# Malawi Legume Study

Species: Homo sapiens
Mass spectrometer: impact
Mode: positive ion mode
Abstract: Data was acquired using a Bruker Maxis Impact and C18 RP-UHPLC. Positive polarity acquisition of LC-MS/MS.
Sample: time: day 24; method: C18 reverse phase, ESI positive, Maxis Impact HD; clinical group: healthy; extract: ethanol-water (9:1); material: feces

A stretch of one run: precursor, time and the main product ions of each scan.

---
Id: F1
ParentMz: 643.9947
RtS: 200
Mz: [244.0053, 332.9362, 343.1971, 343.7278, 373.9845, 475.1492, 499.1098, 568.1414, 602.0109, 603.0278, 625.2089, 634.1289, 640.9988, 641.4986]
rel_int: [298, 395, 281, 263, 307, 369, 289, 272, 851, 377, 316, 289, 842, 1000]

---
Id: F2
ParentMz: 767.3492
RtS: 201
Mz: [225.1084, 268.0804, 283.1515, 343.1590, 460.1240, 501.1948, 519.1975, 520.2029, 558.0172, 611.2126, 700.0932, 721.3220, 764.4084, 767.3519]
rel_int: [98, 118, 98, 111, 149, 118, 1000, 398, 118, 105, 100, 105, 111, 712]

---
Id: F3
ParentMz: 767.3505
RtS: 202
Mz: [299.1784, 343.1635, 344.1639, 376.2046, 385.1787, 413.9799, 473.1852, 501.1973, 519.1975, 520.1965, 622.0336, 643.2722, 765.3491, 767.3487]
rel_int: [56, 197, 84, 60, 51, 57, 85, 57, 1000, 204, 104, 69, 98, 998]

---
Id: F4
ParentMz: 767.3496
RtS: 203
Mz: [285.1609, 343.1657, 377.1108, 385.1768, 401.1386, 501.1886, 519.1981, 520.2010, 521.2070, 622.0259, 642.2686, 643.2668, 765.3286, 767.3477]
rel_int: [50, 107, 38, 122, 33, 72, 846, 235, 35, 56, 90, 53, 115, 1000]

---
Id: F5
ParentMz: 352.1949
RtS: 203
Mz: [124.0739, 136.0758, 164.0705, 164.9771, 165.0697, 171.0050, 182.0815, 183.0869, 243.9358, 255.9777, 318.6918, 332.1388, 336.1352, 352.1962]
rel_int: [226, 191, 775, 31, 63, 42, 1000, 48, 26, 41, 26, 34, 49, 29]

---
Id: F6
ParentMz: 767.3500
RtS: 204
Mz: [343.1628, 344.1657, 385.1822, 473.1876, 501.1790, 519.1985, 520.2032, 521.2019, 522.2038, 642.2571, 643.2592, 749.3371, 765.3335, 767.3523]
rel_int: [101, 25, 27, 28, 46, 1000, 302, 60, 28, 33, 39, 45, 156, 748]

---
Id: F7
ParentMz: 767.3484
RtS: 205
Mz: [343.1650, 385.1754, 386.1826, 501.1872, 519.1378, 519.1992, 520.2011, 521.1986, 622.0292, 642.2604, 643.2665, 749.3533, 765.3389, 767.3522]
rel_int: [94, 94, 60, 54, 38, 737, 242, 52, 31, 43, 34, 38, 121, 1000]

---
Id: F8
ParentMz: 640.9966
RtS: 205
Mz: [161.9924, 171.1473, 184.9616, 234.9964, 241.8156, 242.1077, 255.1171, 311.9507, 341.0078, 413.1476, 490.0850, 628.6395, 638.9763, 640.9982]
rel_int: [434, 374, 361, 422, 361, 361, 434, 458, 482, 385, 470, 410, 374, 1000]

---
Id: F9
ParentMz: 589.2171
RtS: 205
Mz: [87.0425, 171.0846, 182.0829, 229.1015, 304.1166, 329.0851, 330.1006, 331.1006, 465.1412, 466.1463, 467.1602, 494.0197, 554.9666, 589.2257]
rel_int: [86, 119, 104, 88, 117, 137, 181, 130, 249, 212, 153, 104, 88, 1000]

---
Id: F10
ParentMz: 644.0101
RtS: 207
Mz: [171.1610, 219.0995, 327.1633, 398.0829, 520.0060, 540.5299, 544.6085, 595.1811, 602.0263, 640.2137, 641.0236, 641.3541, 641.5235, 644.0106]
rel_int: [51, 46, 52, 42, 75, 41, 44, 48, 115, 52, 86, 59, 67, 1000]

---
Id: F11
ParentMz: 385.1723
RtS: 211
Mz: [123.0341, 136.9953, 138.0950, 153.0215, 194.1034, 205.0918, 210.1823, 232.0577, 261.0990, 299.1401, 357.2374, 381.1563, 383.2248, 385.1743]
rel_int: [95, 98, 104, 101, 104, 98, 101, 793, 411, 104, 133, 124, 115, 1000]

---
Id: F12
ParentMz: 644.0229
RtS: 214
Mz: [127.0682, 301.1538, 357.1390, 369.1338, 407.7515, 436.1835, 458.2155, 523.2424, 540.0218, 602.0069, 622.0244, 641.0091, 641.3541, 641.4859]
rel_int: [327, 319, 292, 407, 319, 327, 372, 292, 292, 619, 310, 1000, 469, 425]

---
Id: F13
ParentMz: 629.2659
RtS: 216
Mz: [193.1037, 207.0269, 287.1425, 316.6698, 381.1089, 382.1207, 399.1245, 399.1564, 400.1259, 400.8780, 506.2062, 539.0549, 622.0337, 629.2676]
rel_int: [131, 128, 162, 131, 158, 135, 364, 128, 229, 128, 151, 135, 357, 1000]

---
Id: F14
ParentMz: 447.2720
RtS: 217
Mz: [119.0850, 167.0397, 225.1717, 270.8884, 303.0529, 315.1491, 323.1191, 334.0869, 386.2065, 409.2093, 415.6760, 437.6878, 445.2268, 447.2717]
rel_int: [30, 22, 24, 23, 21, 22, 25, 23, 24, 24, 26, 23, 64, 1000]

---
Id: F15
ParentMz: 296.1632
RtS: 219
Mz: [110.0596, 124.0534, 124.0756, 125.0805, 126.0889, 164.0722, 211.1216, 212.1282, 277.1485, 283.1489, 285.1627, 286.1422, 286.1609, 296.1614]
rel_int: [309, 128, 1000, 891, 130, 122, 277, 141, 106, 96, 176, 109, 152, 835]

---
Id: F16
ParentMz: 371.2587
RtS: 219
Mz: [133.1000, 141.0662, 160.0823, 167.9385, 229.9261, 237.1651, 245.9496, 335.2411, 348.9995, 353.2477, 354.2499, 359.0183, 359.1071, 371.2547]
rel_int: [194, 168, 168, 172, 198, 280, 194, 457, 543, 1000, 259, 194, 172, 539]

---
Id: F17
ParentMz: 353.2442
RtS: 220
Mz: [81.0700, 133.1042, 157.1028, 183.1283, 227.1426, 248.0903, 271.1131, 273.1708, 274.9303, 286.9474, 315.0816, 335.1245, 335.2349, 353.2455]
rel_int: [69, 76, 196, 76, 71, 85, 92, 71, 90, 74, 74, 78, 111, 1000]

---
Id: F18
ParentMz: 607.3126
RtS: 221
Mz: [287.1351, 301.1428, 315.1332, 317.1472, 318.1549, 357.1651, 358.1649, 359.1680, 399.1247, 465.2325, 468.2287, 585.8806, 605.3000, 607.3069]
rel_int: [226, 66, 270, 1000, 212, 83, 70, 75, 87, 77, 75, 71, 92, 306]

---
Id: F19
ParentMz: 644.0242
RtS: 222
Mz: [137.0762, 214.0811, 329.1448, 343.3177, 386.1246, 521.1774, 522.1590, 527.2796, 602.0253, 609.5426, 619.9177, 641.0098, 641.3124, 641.5219]
rel_int: [374, 506, 374, 429, 429, 418, 396, 374, 605, 385, 385, 1000, 374, 572]

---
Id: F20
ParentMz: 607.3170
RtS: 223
Mz: [179.0892, 287.1436, 301.1555, 315.1358, 317.1064, 317.1490, 318.1522, 357.1819, 482.2334, 508.2518, 516.5032, 604.2787, 605.3015, 607.3110]
rel_int: [55, 57, 178, 86, 58, 1000, 217, 50, 179, 47, 54, 58, 71, 268]

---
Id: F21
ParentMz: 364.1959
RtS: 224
Mz: [201.1383, 204.0135, 229.0988, 229.1365, 245.1243, 257.1279, 258.1332, 271.1455, 299.1400, 300.1396, 317.1472, 318.1568, 337.2065, 364.1955]
rel_int: [260, 157, 149, 300, 242, 1000, 417, 160, 846, 467, 913, 201, 204, 396]

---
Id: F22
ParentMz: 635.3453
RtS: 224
Mz: [159.0900, 285.1214, 387.1905, 388.1977, 464.2165, 465.2166, 466.2254, 510.2615, 511.2681, 512.2721, 589.2994, 590.3123, 591.3182, 635.3419]
rel_int: [183, 171, 891, 163, 196, 349, 183, 290, 352, 255, 597, 191, 280, 1000]

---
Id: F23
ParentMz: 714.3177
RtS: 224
Mz: [86.0961, 119.0870, 148.0786, 204.0852, 299.0680, 303.0986, 382.1742, 388.6786, 401.7584, 466.1579, 489.1107, 549.1884, 712.2599, 714.3236]
rel_int: [158, 89, 99, 91, 172, 99, 108, 89, 96, 145, 99, 89, 99, 1000]

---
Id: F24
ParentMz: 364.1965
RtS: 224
Mz: [200.1071, 214.1133, 229.1340, 230.1419, 242.1419, 244.1185, 257.1295, 258.1337, 276.0968, 294.1217, 299.1385, 300.1476, 317.1505, 364.1926]
rel_int: [96, 79, 242, 107, 87, 131, 1000, 251, 105, 94, 620, 127, 325, 273]

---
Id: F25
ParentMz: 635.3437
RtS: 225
Mz: [299.1420, 329.1575, 358.1494, 359.1572, 387.1904, 388.1974, 464.2214, 465.2200, 466.2331, 510.2559, 511.2635, 512.2712, 589.2958, 635.3453]
rel_int: [184, 123, 326, 140, 637, 155, 146, 221, 284, 442, 311, 142, 350, 1000]

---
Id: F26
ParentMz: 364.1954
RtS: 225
Mz: [224.0986, 229.1358, 243.1101, 244.1158, 257.1267, 258.1248, 271.1454, 299.0869, 299.1377, 300.1416, 317.1494, 318.1582, 345.1813, 364.1941]
rel_int: [156, 345, 182, 231, 938, 300, 202, 179, 1000, 339, 534, 150, 459, 420]

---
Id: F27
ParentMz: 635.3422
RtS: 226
Mz: [299.1421, 301.1503, 357.1433, 358.1548, 359.1534, 387.1906, 388.1922, 464.2255, 465.2226, 510.2547, 511.2628, 512.2761, 589.3037, 635.3458]
rel_int: [126, 208, 236, 276, 140, 986, 491, 157, 239, 228, 587, 153, 395, 1000]

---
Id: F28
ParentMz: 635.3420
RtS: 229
Mz: [171.1238, 297.1287, 358.1530, 387.1433, 387.1899, 388.1917, 464.2162, 465.2369, 510.2570, 511.2706, 512.2725, 589.3060, 590.2949, 635.3418]
rel_int: [203, 132, 250, 144, 1000, 472, 242, 242, 368, 234, 240, 238, 173, 388]

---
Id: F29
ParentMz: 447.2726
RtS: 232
Mz: [99.0925, 149.0607, 169.1007, 179.0096, 225.0763, 277.1341, 353.2060, 385.1941, 389.2075, 399.2126, 437.6702, 439.2316, 445.1507, 447.2745]
rel_int: [79, 79, 90, 76, 76, 90, 88, 99, 90, 116, 85, 76, 119, 1000]

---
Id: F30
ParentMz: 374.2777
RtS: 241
Mz: [119.0877, 147.1185, 159.1152, 172.1234, 199.1488, 239.1773, 247.1689, 254.2012, 259.1692, 319.2408, 355.2624, 356.2627, 357.2728, 374.2802]
rel_int: [62, 126, 167, 58, 83, 62, 110, 68, 68, 70, 1000, 314, 155, 112]

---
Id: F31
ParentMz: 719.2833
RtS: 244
Mz: [192.0871, 462.1604, 491.1566, 492.1682, 532.1617, 559.1720, 577.1979, 596.2099, 615.2341, 617.2519, 683.2549, 701.2785, 702.2676, 719.2812]
rel_int: [87, 109, 149, 97, 91, 113, 156, 126, 115, 149, 185, 528, 96, 1000]

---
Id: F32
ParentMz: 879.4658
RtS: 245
Mz: [177.0554, 325.1093, 351.0839, 434.2122, 448.2187, 507.2361, 508.2420, 509.2487, 629.2953, 631.3162, 632.3255, 633.3218, 877.4468, 879.4677]
rel_int: [161, 139, 127, 164, 186, 206, 434, 149, 136, 777, 256, 211, 248, 1000]

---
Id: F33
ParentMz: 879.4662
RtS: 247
Mz: [343.1633, 375.1875, 434.2106, 448.2272, 463.2041, 506.2243, 507.2351, 508.2378, 509.2434, 631.3147, 632.3164, 633.3202, 877.4497, 879.4678]
rel_int: [83, 60, 168, 99, 52, 168, 293, 293, 89, 779, 272, 166, 105, 1000]

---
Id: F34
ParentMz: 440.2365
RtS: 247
Mz: [97.0868, 124.0758, 125.0852, 145.1015, 177.0514, 189.0607, 225.1365, 277.1364, 347.1176, 377.2125, 422.2283, 431.2334, 431.7147, 440.2363]
rel_int: [67, 579, 155, 72, 64, 62, 76, 64, 76, 69, 115, 77, 93, 1000]

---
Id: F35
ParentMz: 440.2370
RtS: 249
Mz: [124.0757, 125.0826, 177.0550, 343.1613, 366.2814, 377.6949, 378.2086, 383.2997, 402.3092, 420.3217, 431.2350, 431.7355, 432.2567, 440.2378]
rel_int: [293, 208, 90, 32, 42, 43, 32, 46, 39, 33, 95, 113, 34, 1000]

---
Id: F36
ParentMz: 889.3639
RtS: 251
Mz: [299.1435, 341.0872, 342.0974, 476.1259, 477.1619, 505.1642, 601.2231, 602.2217, 641.2150, 642.2121, 764.2938, 765.2983, 766.1729, 889.3651]
rel_int: [129, 230, 110, 148, 129, 441, 394, 164, 263, 218, 193, 164, 103, 1000]

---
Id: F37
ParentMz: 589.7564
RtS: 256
Mz: [124.0760, 333.1795, 343.1656, 344.1709, 346.1905, 348.2107, 406.2117, 421.2379, 463.2055, 464.2195, 465.2231, 466.2287, 587.2917, 589.7578]
rel_int: [187, 168, 1000, 313, 209, 123, 140, 126, 141, 425, 417, 107, 225, 106]

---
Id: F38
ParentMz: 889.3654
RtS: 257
Mz: [393.1845, 476.1310, 505.1549, 506.1674, 591.3158, 601.2204, 601.2710, 602.2266, 631.2558, 641.2127, 642.2182, 764.2711, 766.2999, 889.3660]
rel_int: [88, 107, 193, 149, 95, 198, 97, 101, 88, 147, 88, 204, 126, 1000]

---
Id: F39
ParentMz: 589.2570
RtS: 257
Mz: [124.0751, 289.1538, 301.1557, 333.1867, 343.1649, 344.1713, 346.1905, 406.2079, 421.2397, 464.2198, 465.2304, 466.2312, 467.2348, 587.2875]
rel_int: [123, 157, 176, 140, 1000, 305, 309, 136, 125, 292, 330, 135, 166, 342]

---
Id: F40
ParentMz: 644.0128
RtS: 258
Mz: [261.9797, 302.1418, 385.0857, 410.2176, 477.9928, 527.0746, 528.1577, 553.5497, 602.0121, 608.3035, 641.0041, 641.5074, 641.8165, 644.0073]
rel_int: [39, 43, 39, 45, 49, 45, 43, 39, 67, 47, 110, 46, 43, 1000]

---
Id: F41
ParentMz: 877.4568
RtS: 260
Mz: [223.1400, 285.1198, 435.2188, 463.2115, 497.2560, 507.2460, 511.2756, 627.2777, 629.2892, 630.2855, 631.3154, 632.3183, 875.4595, 877.4451]
rel_int: [116, 109, 111, 121, 109, 145, 116, 176, 548, 124, 385, 212, 189, 1000]

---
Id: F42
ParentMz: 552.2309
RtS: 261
Mz: [395.2273, 413.2378, 414.2430, 415.2375, 431.2458, 493.1955, 494.1927, 511.2063, 512.2070, 513.1984, 529.2148, 530.2142, 531.2238, 547.2108]
rel_int: [302, 562, 214, 88, 338, 346, 210, 441, 142, 79, 1000, 339, 189, 76]

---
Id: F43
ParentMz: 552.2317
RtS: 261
Mz: [201.1590, 251.0941, 269.1022, 395.2253, 413.2380, 431.2482, 493.1936, 494.1929, 511.2086, 512.2119, 529.1453, 529.2144, 530.2236, 531.2197]
rel_int: [46, 53, 51, 135, 337, 250, 193, 70, 263, 80, 52, 1000, 165, 120]

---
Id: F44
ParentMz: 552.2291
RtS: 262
Mz: [395.2251, 413.1858, 413.2361, 414.2358, 431.2424, 432.2462, 493.1990, 494.1877, 511.2043, 512.2042, 513.2092, 529.2136, 530.2131, 531.2135]
rel_int: [322, 59, 403, 116, 261, 70, 187, 64, 321, 117, 81, 1000, 288, 109]

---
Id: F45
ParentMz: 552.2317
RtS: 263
Mz: [395.2251, 413.2370, 414.2421, 415.2363, 431.2451, 449.2478, 450.2647, 493.1940, 494.1977, 511.2052, 529.2129, 530.2131, 531.2164, 552.2241]
rel_int: [147, 297, 91, 50, 183, 46, 34, 136, 51, 352, 1000, 222, 60, 40]

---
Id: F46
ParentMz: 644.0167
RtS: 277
Mz: [129.1022, 355.1768, 366.8421, 501.1528, 525.5880, 555.2822, 574.2861, 600.6220, 601.2844, 602.0196, 603.0586, 629.2560, 640.9995, 644.0108]
rel_int: [71, 66, 69, 60, 58, 68, 73, 60, 73, 60, 68, 113, 88, 1000]

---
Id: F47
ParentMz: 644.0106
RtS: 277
Mz: [148.0787, 280.1444, 307.0499, 365.0907, 515.3674, 555.3836, 556.2241, 602.0531, 609.8163, 641.0188, 641.2350, 641.7999, 642.1481, 644.0092]
rel_int: [62, 40, 51, 47, 57, 54, 46, 65, 41, 110, 43, 51, 51, 1000]

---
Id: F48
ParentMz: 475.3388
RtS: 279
Mz: [83.0870, 154.1273, 166.0862, 202.9782, 337.2632, 368.0689, 381.1706, 383.0399, 418.7900, 434.0757, 435.0670, 454.0071, 473.3197, 475.3435]
rel_int: [82, 94, 106, 94, 101, 87, 77, 87, 77, 82, 77, 79, 87, 1000]

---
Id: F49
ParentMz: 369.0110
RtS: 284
Mz: [164.9703, 210.9251, 246.9018, 267.2139, 271.9259, 291.9451, 317.9171, 319.1478, 326.8773, 331.9552, 331.9941, 348.4281, 348.9933, 367.3358]
rel_int: [539, 577, 654, 654, 519, 731, 654, 500, 654, 654, 616, 1000, 558, 885]

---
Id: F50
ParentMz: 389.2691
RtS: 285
Mz: [109.1040, 171.9536, 173.1337, 293.0364, 304.7006, 336.7156, 348.7534, 353.2503, 362.9000, 371.2569, 373.2687, 374.2804, 379.1165, 389.2648]
rel_int: [203, 124, 128, 117, 124, 128, 145, 145, 159, 141, 241, 141, 172, 1000]

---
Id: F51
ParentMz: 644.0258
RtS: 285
Mz: [117.0718, 134.9313, 145.0985, 203.0891, 312.0072, 337.1027, 343.1025, 359.9899, 519.2221, 551.1664, 553.1385, 559.2389, 602.0206, 640.9921]
rel_int: [604, 604, 623, 528, 849, 698, 528, 585, 642, 925, 849, 566, 585, 1000]

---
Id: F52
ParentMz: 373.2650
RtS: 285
Mz: [149.1333, 163.0069, 201.1620, 215.9085, 227.9210, 239.1821, 247.9353, 254.9259, 302.0830, 308.9714, 317.0058, 338.9955, 355.2643, 365.1731]
rel_int: [474, 551, 487, 590, 590, 487, 1000, 551, 500, 564, 513, 603, 744, 487]

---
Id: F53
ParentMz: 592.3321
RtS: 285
Mz: [124.0795, 180.0995, 303.1729, 304.1772, 333.1765, 343.1658, 344.1737, 466.2302, 535.2595, 555.2682, 573.2853, 589.2925, 590.3074, 592.3302]
rel_int: [149, 295, 428, 140, 128, 1000, 307, 277, 164, 128, 128, 489, 225, 337]

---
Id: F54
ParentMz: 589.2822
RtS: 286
Mz: [180.1022, 271.1442, 303.1664, 343.1675, 344.1700, 346.1939, 406.2068, 462.2024, 464.2162, 465.2217, 466.2273, 468.2486, 515.2745, 587.2709]
rel_int: [372, 119, 151, 1000, 159, 170, 134, 134, 122, 142, 134, 125, 114, 159]

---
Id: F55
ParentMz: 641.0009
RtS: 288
Mz: [322.1470, 328.0500, 379.1257, 425.1152, 441.0099, 453.1541, 502.1206, 547.0846, 566.8666, 569.7417, 582.0389, 589.5995, 602.0071, 641.0042]
rel_int: [500, 516, 629, 484, 484, 581, 661, 581, 548, 581, 823, 532, 1000, 564]

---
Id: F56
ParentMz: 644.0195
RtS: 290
Mz: [99.9903, 160.1262, 229.9931, 235.7721, 353.0020, 442.1505, 523.1757, 535.0463, 543.1572, 548.2258, 632.3765, 640.9980, 641.2116, 641.9501]
rel_int: [821, 464, 750, 518, 536, 571, 518, 518, 732, 571, 589, 1000, 589, 482]

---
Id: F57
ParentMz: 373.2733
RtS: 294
Mz: [147.1161, 161.1325, 183.9570, 244.9267, 245.9350, 247.9308, 253.2183, 285.9876, 329.0063, 337.2580, 340.0060, 349.0077, 355.2651, 356.2652]
rel_int: [135, 151, 119, 112, 138, 189, 122, 122, 125, 279, 154, 311, 1000, 308]

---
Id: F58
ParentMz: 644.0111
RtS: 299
Mz: [130.0562, 203.0550, 207.0185, 274.0524, 285.9404, 306.2078, 313.1127, 317.0618, 344.8028, 384.3095, 590.4830, 611.6563, 640.9990, 644.0114]
rel_int: [65, 61, 58, 70, 67, 56, 56, 56, 81, 58, 72, 58, 139, 1000]

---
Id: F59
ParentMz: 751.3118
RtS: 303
Mz: [134.0971, 149.1349, 184.0705, 185.0781, 222.0478, 300.9482, 434.8354, 437.1901, 438.2091, 461.2156, 663.1024, 685.2171, 747.6074, 748.5716]
rel_int: [94, 81, 201, 96, 81, 101, 78, 1000, 183, 92, 81, 78, 89, 96]

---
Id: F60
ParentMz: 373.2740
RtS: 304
Mz: [98.0435, 99.0374, 129.0686, 145.0133, 184.9546, 187.9715, 229.9243, 263.1689, 272.1830, 276.9840, 335.2323, 348.0008, 348.9980, 355.2633]
rel_int: [455, 455, 485, 455, 470, 500, 485, 455, 485, 530, 515, 1000, 758, 1000]
